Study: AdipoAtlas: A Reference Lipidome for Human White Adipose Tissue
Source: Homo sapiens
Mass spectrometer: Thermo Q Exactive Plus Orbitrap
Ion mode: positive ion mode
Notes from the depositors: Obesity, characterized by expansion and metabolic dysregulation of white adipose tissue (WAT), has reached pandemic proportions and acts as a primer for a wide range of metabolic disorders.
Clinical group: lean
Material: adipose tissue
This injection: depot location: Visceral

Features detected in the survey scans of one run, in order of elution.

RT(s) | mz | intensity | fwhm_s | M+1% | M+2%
2 | 163.098 | 3.2e6 | 2 | 8 | -
2 | 165.077 | 1.3e6 | 2 | - | -
2 | 179.093 | 7.7e5 | 2 | - | -
2 | 153.077 | 5.6e5 | 2 | - | -
3 | 153.139 | 1.1e6 | 2 | - | -
3 | 169.145 | 1.0e6 | 2 | - | -
3 | 185.959 | 8.8e5 | 2 | - | -
3 | 151.012 | 8.3e5 | 3 | - | -
3 | 217.012 | 7.7e5 | 5 | - | -
3 | 170.165 | 6.8e5 | 2 | - | -
3 | 194.994 | 6.4e5 | 10 | - | -
3 | 167.000 | 6.4e5 | 2 | - | -
3 | 168.149 | 6.3e5 | 2 | - | -
3 | 163.004 | 5.5e5 | 2 | - | -
3 | 154.097 | 5.0e5 | 9 | - | -
3 | 203.032 | 7.4e5 | 3 | - | -
3 | 157.170 | 6.4e5 | 2 | - | -
4 | 184.181 | 4.9e5 | 2 | - | -
4 | 155.118 | 4.9e5 | 3 | - | -
4 | 324.845 | 1.5e6 | 4 | 5 | 37
4 | 322.847 | 1.2e6 | 3 | - | -
4 | 152.948 | 1.0e6 | 4 | - | -
4 | 413.778 | 7.7e5 | 3 | - | -
4 | 154.947 | 5.4e5 | 4 | - | -
5 | 176.983 | 3.5e6 | 15 | 4 | 4
5 | 231.116 | 2.7e6 | 13 | 12 | -
5 | 214.085 | 4.9e5 | 3 | - | -
6 | 162.969 | 1.8e6 | 26 | - | -
6 | 218.009 | 1.7e6 | 19 | 8 | -
6 | 201.072 | 1.4e6 | 5 | - | -
6 | 217.049 | 1.2e6 | 12 | - | -
6 | 164.967 | 8.7e5 | 21 | - | -
7 | 151.098 | 2.2e6 | 7 | 9 | -
7 | 179.129 | 5.1e5 | 7 | - | -
7 | 190.109 | 8.7e5 | 6 | - | -
7 | 176.093 | 6.1e5 | 6 | - | -
7 | 204.124 | 5.3e5 | 6 | - | -
8 | 153.113 | 2.0e6 | 7 | - | -
8 | 165.113 | 1.7e6 | 7 | 8 | -
8 | 192.124 | 1.2e6 | 7 | 8 | -
8 | 167.129 | 9.1e5 | 7 | - | -
8 | 180.124 | 6.8e5 | 8 | - | -
8 | 194.140 | 5.9e5 | 9 | - | -
8 | 206.140 | 4.9e5 | 7 | - | -
8 | 181.028 | 2.3e6 | 7 | - | -
8 | 199.188 | 6.8e5 | 8 | - | -
11 | 161.967 | 9.9e5 | 10 | - | -
11 | 216.085 | 2.4e6 | 3 | - | -
11 | 201.072 | 1.5e6 | 5 | - | -
11 | 223.096 | 4.8e5 | 9 | - | -
12 | 177.981 | 2.0e6 | 29 | - | -
12 | 158.978 | 8.3e5 | 9 | - | -
13 | 165.113 | 1.5e6 | 5 | - | -
13 | 178.109 | 1.2e6 | 2 | - | -
13 | 169.108 | 5.0e5 | 2 | - | -
15 | 165.051 | 2.3e6 | 22 | - | -
15 | 202.994 | 1.8e6 | 23 | - | -
15 | 203.995 | 1.4e6 | 25 | 8 | 50
16 | 161.967 | 9.8e5 | 16 | - | -
16 | 158.154 | 1.2e6 | 29 | - | -
17 | 176.983 | 2.6e6 | 3 | - | -
18 | 165.113 | 8.4e5 | 3 | - | -
21 | 176.983 | 2.5e6 | 9 | - | -
21 | 176.023 | 1.1e6 | 25 | 5 | -
21 | 158.978 | 7.8e5 | 7 | - | -
22 | 151.098 | 1.7e6 | 2 | - | -
22 | 153.113 | 1.5e6 | 7 | - | -
22 | 163.098 | 1.2e6 | 3 | - | -
22 | 165.113 | 1.2e6 | 2 | - | -
22 | 178.109 | 8.0e5 | 2 | - | -
22 | 192.124 | 7.2e5 | 7 | - | -
22 | 190.109 | 6.6e5 | 2 | - | -
22 | 167.129 | 6.5e5 | 2 | - | -
24 | 177.054 | 8.1e5 | 22 | 14 | -
24 | 199.188 | 7.9e5 | 16 | 6 | -
24 | 158.027 | 2.7e6 | 10 | - | -
24 | 163.098 | 1.1e6 | 6 | - | -
25 | 164.967 | 6.8e5 | 5 | - | -
25 | 211.012 | 1.4e6 | 27 | - | -
26 | 210.058 | 1.1e6 | 36 | - | -
26 | 200.004 | 2.2e6 | 29 | - | -
26 | 183.061 | 2.1e6 | 24 | 15 | -
26 | 202.000 | 8.6e5 | 27 | - | -
26 | 201.997 | 5.6e5 | 26 | - | -
27 | 158.027 | 2.4e6 | 2 | - | -
27 | 177.055 | 6.1e5 | 8 | - | -
28 | 181.028 | 2.2e6 | 5 | - | -
29 | 547.240 | 8.8e5 | 6 | 29 | -
29 | 445.223 | 5.5e5 | 5 | 22 | -
29 | 354.239 | 7.3e5 | 6 | - | -
29 | 269.041 | 6.3e5 | 6 | 17 | 11
29 | 184.003 | 5.2e5 | 6 | - | -
30 | 440.267 | 3.6e6 | 6 | 20 | 5
30 | 158.027 | 2.3e6 | 5 | - | -
30 | 497.257 | 2.2e6 | 6 | 26 | 13
30 | 416.267 | 1.2e6 | 6 | 20 | 5
30 | 201.976 | 8.0e5 | 6 | - | -
30 | 444.299 | 5.9e5 | 5 | 22 | -
31 | 515.268 | 1.0e6 | 5 | 28 | 12
31 | 460.294 | 1.0e6 | 5 | 24 | -
31 | 336.311 | 9.8e5 | 6 | 21 | -
31 | 513.253 | 6.6e5 | 6 | 29 | 15
31 | 380.337 | 5.0e5 | 5 | 25 | -
31 | 213.033 | 2.1e6 | 5 | 8 | 5
31 | 492.324 | 6.2e5 | 4 | - | -
31 | 504.320 | 5.5e5 | 6 | 25 | -
31 | 475.297 | 5.0e5 | 4 | 29 | -
34 | 158.013 | 1.7e6 | 5 | - | -
34 | 202.994 | 1.1e6 | 7 | - | -
34 | 844.739 | 1.0e6 | 5 | 84 | -
34 | 870.755 | 9.2e5 | 5 | - | -
34 | 766.692 | 6.6e5 | 5 | - | -
35 | 820.739 | 3.3e6 | 4 | 61 | -
35 | 898.786 | 2.9e6 | 4 | 59 | -
35 | 608.525 | 2.8e6 | 3 | 37 | -
35 | 822.755 | 2.7e6 | 5 | 66 | -
35 | 708.512 | 2.5e6 | 4 | 48 | -
35 | 603.535 | 2.1e6 | 5 | 37 | -
35 | 339.289 | 1.9e6 | 5 | - | -
35 | 818.723 | 1.7e6 | 4 | 57 | -
35 | 416.360 | 1.6e6 | 3 | - | -
35 | 606.545 | 1.4e6 | 3 | - | -
35 | 794.724 | 1.4e6 | 5 | 61 | -
35 | 934.640 | 1.3e6 | 5 | 67 | -
35 | 427.265 | 1.3e6 | 2 | - | -
35 | 792.708 | 1.1e6 | 4 | 68 | -
35 | 896.770 | 9.4e5 | 4 | - | -
35 | 586.541 | 9.4e5 | 4 | - | -
35 | 640.589 | 9.1e5 | 3 | - | -
35 | 662.572 | 9.0e5 | 3 | - | -
35 | 922.787 | 7.0e5 | 4 | 61 | -
35 | 616.384 | 6.8e5 | 3 | - | -
35 | 924.802 | 6.7e5 | 3 | - | -
35 | 523.472 | 6.5e5 | 3 | - | -
35 | 624.556 | 6.4e5 | 2 | - | -
35 | 370.233 | 6.3e5 | 2 | - | -
35 | 521.457 | 6.2e5 | 3 | - | -
35 | 862.786 | 6.1e5 | 3 | 59 | -
35 | 551.504 | 5.4e5 | 3 | - | -
35 | 764.676 | 4.9e5 | 3 | - | -
35 | 584.525 | 3.7e6 | 3 | 38 | -
35 | 516.442 | 3.6e6 | 3 | - | -
35 | 301.141 | 3.5e6 | 4 | 14 | -
35 | 440.353 | 3.0e6 | 3 | - | -
35 | 565.405 | 2.8e6 | 3 | - | -
35 | 578.587 | 2.7e6 | 4 | 53 | -
35 | 805.707 | 2.6e6 | 4 | 58 | -
35 | 606.619 | 2.5e6 | 3 | - | -
35 | 463.378 | 2.4e6 | 4 | 34 | -
35 | 433.331 | 2.4e6 | 4 | 32 | -
35 | 575.504 | 2.4e6 | 4 | 41 | -
35 | 431.352 | 2.4e6 | 4 | - | -
35 | 634.541 | 2.2e6 | 4 | 45 | -
35 | 423.326 | 2.1e6 | 3 | - | -
35 | 585.424 | 1.9e6 | 3 | 35 | -
35 | 313.274 | 1.9e6 | 5 | - | -
35 | 674.463 | 1.8e6 | 3 | 43 | -
35 | 556.494 | 1.5e6 | 3 | - | -
35 | 549.488 | 1.4e6 | 4 | - | -
35 | 521.657 | 1.1e6 | 2 | 68 | -
35 | 409.310 | 8.6e5 | 4 | - | -
35 | 425.288 | 8.3e5 | 3 | - | -
35 | 554.478 | 8.0e5 | 3 | - | -
35 | 621.524 | 6.1e5 | 2 | - | -
36 | 538.520 | 3.6e6 | 3 | - | -
36 | 568.428 | 3.2e6 | 3 | - | -
36 | 564.397 | 2.6e6 | 3 | - | -
36 | 383.331 | 2.5e6 | 3 | 29 | -
36 | 581.392 | 2.4e6 | 4 | - | -
36 | 423.247 | 2.4e6 | 3 | 29 | -
36 | 403.233 | 2.4e6 | 4 | - | -
36 | 632.634 | 2.4e6 | 4 | 40 | -
36 | 582.509 | 2.1e6 | 4 | 39 | -
36 | 648.629 | 2.0e6 | 3 | - | -
36 | 610.291 | 1.8e6 | 3 | - | -
36 | 423.347 | 1.6e6 | 4 | - | -
36 | 422.311 | 1.6e6 | 3 | - | -
36 | 371.316 | 1.5e6 | 4 | - | -
36 | 378.285 | 1.3e6 | 3 | - | -
36 | 569.534 | 1.3e6 | 3 | - | -
36 | 646.613 | 1.1e6 | 3 | - | -
36 | 392.373 | 1.1e6 | 4 | - | -
36 | 404.350 | 1.1e6 | 8 | - | -
36 | 450.343 | 9.5e5 | 3 | - | -
36 | 567.416 | 9.0e5 | 2 | - | -
36 | 441.788 | 8.8e5 | 3 | - | -
36 | 163.112 | 8.8e5 | 4 | - | -
36 | 620.598 | 8.3e5 | 4 | - | -
36 | 193.086 | 7.9e5 | 5 | - | -
36 | 558.510 | 7.7e5 | 3 | - | -
36 | 433.368 | 7.3e5 | 3 | - | -
36 | 403.306 | 6.9e5 | 4 | - | -
36 | 342.300 | 6.9e5 | 5 | - | -
36 | 586.438 | 6.5e5 | 2 | - | -
36 | 555.377 | 6.2e5 | 4 | - | -
36 | 311.258 | 5.8e5 | 4 | - | -
36 | 630.619 | 5.7e5 | 4 | - | -
36 | 461.363 | 5.6e5 | 5 | - | -
36 | 536.166 | 5.6e5 | 3 | - | -
36 | 389.254 | 5.2e5 | 3 | - | -
37 | 309.206 | 3.7e6 | 3 | 17 | -
37 | 447.384 | 3.2e6 | 9 | 31 | -
37 | 550.520 | 2.9e6 | 3 | - | -
37 | 247.227 | 2.7e6 | 7 | - | -
37 | 289.274 | 2.4e6 | 6 | - | -
37 | 327.008 | 2.3e6 | 7 | - | -
37 | 329.005 | 2.3e6 | 7 | - | -
37 | 275.258 | 2.2e6 | 8 | - | -
37 | 250.119 | 2.1e6 | 8 | - | -
37 | 163.075 | 2.0e6 | 8 | - | -
37 | 150.027 | 2.0e6 | 8 | - | -
37 | 354.300 | 1.9e6 | 2 | - | -
37 | 306.300 | 1.9e6 | 2 | - | -
37 | 340.349 | 1.7e6 | 2 | - | -
37 | 440.410 | 1.7e6 | 3 | - | -
37 | 305.248 | 1.6e6 | 8 | - | -
37 | 289.237 | 1.4e6 | 4 | - | -
37 | 463.398 | 1.4e6 | 3 | - | -
37 | 245.111 | 1.3e6 | 2 | - | -
37 | 325.201 | 1.2e6 | 3 | - | -
37 | 261.243 | 1.2e6 | 2 | - | -
37 | 343.154 | 1.1e6 | 6 | - | -
37 | 292.285 | 1.1e6 | 2 | - | -
37 | 174.957 | 1.1e6 | 2 | - | -
37 | 255.232 | 1.1e6 | 2 | - | -
37 | 289.216 | 1.1e6 | 2 | - | -
37 | 287.237 | 1.1e6 | 7 | - | -
37 | 277.180 | 1.1e6 | 10 | - | -
37 | 372.275 | 1.0e6 | 2 | - | -
37 | 269.248 | 1.0e6 | 3 | - | -
37 | 323.222 | 1.0e6 | 6 | - | -
37 | 406.353 | 9.5e5 | 2 | - | -
37 | 452.322 | 9.5e5 | 8 | - | -
37 | 264.253 | 9.2e5 | 5 | - | -
37 | 366.373 | 9.2e5 | 2 | - | -
37 | 349.237 | 9.2e5 | 3 | - | -
37 | 273.221 | 7.6e5 | 2 | - | -
37 | 277.128 | 6.9e5 | 4 | - | -
37 | 181.122 | 6.5e5 | 7 | - | -
37 | 283.149 | 6.5e5 | 3 | - | -
37 | 289.253 | 6.4e5 | 5 | - | -
37 | 197.038 | 6.2e5 | 5 | - | -
37 | 283.263 | 6.1e5 | 4 | - | -
37 | 172.116 | 6.0e5 | 4 | - | -
37 | 220.178 | 5.4e5 | 8 | - | -
37 | 417.337 | 5.4e5 | 4 | - | -
38 | 158.027 | 2.9e6 | 7 | - | -
38 | 273.185 | 6.0e5 | 7 | - | -
38 | 266.150 | 4.9e5 | 3 | - | -
38 | 159.077 | 2.0e6 | 2 | - | -
38 | 175.108 | 6.5e5 | 3 | - | -
39 | 228.069 | 7.8e5 | 15 | - | -
39 | 209.190 | 5.9e5 | 7 | - | -
39 | 249.185 | 8.2e5 | 7 | - | -
39 | 207.138 | 5.2e5 | 6 | - | -
39 | 229.144 | 4.9e5 | 6 | - | -
40 | 307.263 | 7.0e5 | 5 | - | -
40 | 213.149 | 5.9e5 | 3 | - | -
41 | 295.231 | 2.6e6 | 7 | - | -
41 | 221.117 | 2.3e6 | 8 | - | -
41 | 194.067 | 1.8e6 | 6 | - | -
41 | 225.069 | 1.8e6 | 11 | - | -
41 | 233.175 | 1.3e6 | 6 | - | -
41 | 235.169 | 1.3e6 | 11 | - | -
41 | 386.350 | 1.1e6 | 13 | - | -
41 | 599.409 | 1.1e6 | 3 | - | -
41 | 191.180 | 8.8e5 | 8 | - | -
41 | 184.082 | 7.5e5 | 4 | - | -
41 | 226.123 | 6.5e5 | 5 | - | -
41 | 344.243 | 6.3e5 | 5 | - | -
41 | 223.169 | 5.8e5 | 5 | - | -
41 | 237.133 | 4.9e5 | 4 | - | -
41 | 172.144 | 5.2e5 | 5 | - | -
42 | 596.276 | 1.4e6 | 4 | - | -
42 | 312.160 | 1.1e6 | 7 | - | -
42 | 174.149 | 5.6e5 | 5 | - | -
42 | 570.444 | 3.7e6 | 4 | 41 | -
42 | 568.530 | 3.6e6 | 5 | - | -
42 | 399.272 | 3.6e6 | 2 | - | -
42 | 850.787 | 3.5e6 | 5 | 65 | -
42 | 698.469 | 3.3e6 | 2 | - | -
42 | 440.359 | 3.3e6 | 2 | - | -
42 | 437.193 | 3.3e6 | 3 | - | -
42 | 566.413 | 3.3e6 | 4 | 37 | -
42 | 654.442 | 3.3e6 | 4 | - | -
42 | 440.410 | 3.2e6 | 2 | - | -
42 | 872.770 | 3.1e6 | 4 | - | -
42 | 443.334 | 3.1e6 | 3 | - | -
42 | 512.416 | 3.1e6 | 2 | - | -
42 | 565.405 | 3.1e6 | 5 | - | -
42 | 526.432 | 2.9e6 | 3 | - | -
42 | 322.295 | 2.9e6 | 5 | - | -
42 | 510.364 | 2.8e6 | 3 | - | -
42 | 742.495 | 2.8e6 | 2 | - | -
42 | 429.319 | 2.8e6 | 2 | - | -
42 | 494.405 | 2.8e6 | 3 | - | -
42 | 333.264 | 2.8e6 | 5 | - | -
42 | 423.247 | 2.8e6 | 2 | - | -
42 | 610.416 | 2.7e6 | 2 | - | -
42 | 822.755 | 2.7e6 | 4 | - | -
42 | 550.520 | 2.7e6 | 3 | - | -
42 | 610.291 | 2.7e6 | 2 | - | -
42 | 466.338 | 2.5e6 | 5 | - | -
42 | 319.284 | 2.5e6 | 5 | - | -
42 | 807.544 | 2.4e6 | 2 | 62 | -
42 | 291.253 | 2.3e6 | 5 | - | -
42 | 726.495 | 2.3e6 | 2 | - | -
42 | 455.377 | 2.3e6 | 2 | - | -
42 | 377.290 | 2.3e6 | 5 | - | -
42 | 378.321 | 2.3e6 | 5 | - | -
42 | 460.254 | 2.3e6 | 3 | - | -
42 | 450.379 | 2.2e6 | 2 | - | -
42 | 867.526 | 2.2e6 | 4 | 53 | -
42 | 591.398 | 2.2e6 | 2 | - | -
42 | 585.425 | 2.2e6 | 6 | - | -
42 | 581.392 | 2.2e6 | 2 | - | -
42 | 554.390 | 2.2e6 | 3 | - | -
42 | 538.432 | 2.2e6 | 2 | - | -
42 | 414.322 | 2.1e6 | 5 | - | -
42 | 422.311 | 2.0e6 | 4 | - | -
42 | 806.563 | 1.9e6 | 4 | - | -
42 | 518.300 | 1.9e6 | 3 | - | -
42 | 354.337 | 1.8e6 | 2 | - | -
42 | 648.629 | 1.8e6 | 4 | - | -
42 | 436.400 | 1.8e6 | 3 | - | -
42 | 360.238 | 1.8e6 | 3 | - | -
42 | 559.302 | 1.8e6 | 3 | - | -
42 | 708.511 | 1.8e6 | 3 | - | -
42 | 425.367 | 1.8e6 | 4 | - | -
42 | 488.434 | 1.7e6 | 2 | - | -
42 | 598.453 | 1.7e6 | 3 | - | -
42 | 562.326 | 1.7e6 | 2 | - | -
42 | 333.300 | 1.7e6 | 5 | - | -
42 | 465.450 | 1.7e6 | 3 | - | -
42 | 524.453 | 1.7e6 | 3 | - | -
42 | 648.390 | 1.6e6 | 4 | - | -
42 | 635.367 | 1.6e6 | 4 | - | -
42 | 538.395 | 1.4e6 | 6 | - | -
42 | 378.285 | 1.4e6 | 4 | - | -
42 | 399.251 | 1.4e6 | 2 | - | -
42 | 468.441 | 1.4e6 | 3 | - | -
42 | 358.259 | 1.4e6 | 5 | - | -
42 | 170.129 | 1.4e6 | 5 | - | -
42 | 376.306 | 1.3e6 | 7 | - | -
42 | 480.426 | 1.3e6 | 2 | - | -
42 | 281.138 | 1.3e6 | 5 | - | -
42 | 377.326 | 1.3e6 | 5 | - | -
42 | 364.342 | 1.2e6 | 5 | - | -
42 | 385.292 | 1.1e6 | 5 | - | -
42 | 355.245 | 1.1e6 | 4 | - | -
42 | 370.295 | 1.0e6 | 9 | - | -
42 | 425.288 | 1.0e6 | 4 | - | -
42 | 494.369 | 1.0e6 | 8 | - | -
42 | 218.129 | 9.6e5 | 9 | - | -
42 | 322.259 | 9.6e5 | 5 | - | -
42 | 286.082 | 8.9e5 | 9 | - | -
42 | 157.134 | 8.8e5 | 6 | - | -
42 | 184.145 | 7.9e5 | 6 | - | -
43 | 155.118 | 2.8e6 | 5 | - | -
43 | 182.129 | 1.7e6 | 4 | - | -
43 | 159.113 | 1.5e6 | 4 | - | -
43 | 201.160 | 1.4e6 | 6 | - | -
43 | 186.149 | 1.3e6 | 9 | - | -
43 | 157.097 | 1.2e6 | 5 | - | -
43 | 164.118 | 9.6e5 | 4 | - | -
43 | 168.113 | 6.2e5 | 9 | - | -
43 | 180.113 | 7.5e5 | 8 | - | -
43 | 160.079 | 5.8e5 | 6 | - | -
45 | 308.280 | 2.5e6 | 4 | - | -
45 | 196.118 | 2.5e6 | 4 | - | -
45 | 219.095 | 1.9e6 | 9 | - | -
45 | 183.102 | 1.7e6 | 5 | - | -
45 | 249.206 | 1.6e6 | 9 | - | -
45 | 211.054 | 1.3e6 | 5 | - | -
45 | 151.112 | 8.5e5 | 8 | - | -
45 | 199.189 | 8.3e5 | 11 | - | -
45 | 175.148 | 7.8e5 | 9 | - | -
45 | 289.154 | 7.5e5 | 5 | - | -
45 | 197.154 | 6.0e5 | 5 | - | -
45 | 214.180 | 3.6e6 | 4 | - | -
45 | 361.173 | 3.5e6 | 3 | - | -
45 | 219.174 | 3.5e6 | 17 | - | -
45 | 294.279 | 3.2e6 | 3 | - | -
45 | 352.306 | 3.2e6 | 3 | - | -
45 | 336.326 | 3.0e6 | 4 | 22 | -
45 | 538.432 | 2.9e6 | 3 | - | -
45 | 568.530 | 2.8e6 | 4 | 49 | -
45 | 301.141 | 2.7e6 | 4 | - | -
45 | 251.149 | 2.7e6 | 4 | - | -
45 | 324.290 | 2.7e6 | 5 | - | -
45 | 464.446 | 2.7e6 | 4 | - | -
45 | 612.557 | 2.7e6 | 5 | 46 | -
45 | 452.395 | 2.4e6 | 4 | - | -
45 | 264.269 | 2.4e6 | 3 | - | -
45 | 550.520 | 2.2e6 | 4 | 40 | -
45 | 352.321 | 2.2e6 | 4 | - | -
45 | 848.771 | 2.2e6 | 4 | 63 | -
45 | 227.164 | 2.2e6 | 4 | - | -
45 | 306.243 | 2.1e6 | 3 | 31 | -
45 | 280.264 | 2.0e6 | 4 | - | -
